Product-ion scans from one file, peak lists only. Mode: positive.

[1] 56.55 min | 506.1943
365.178 = 79, 506.194 = 1000
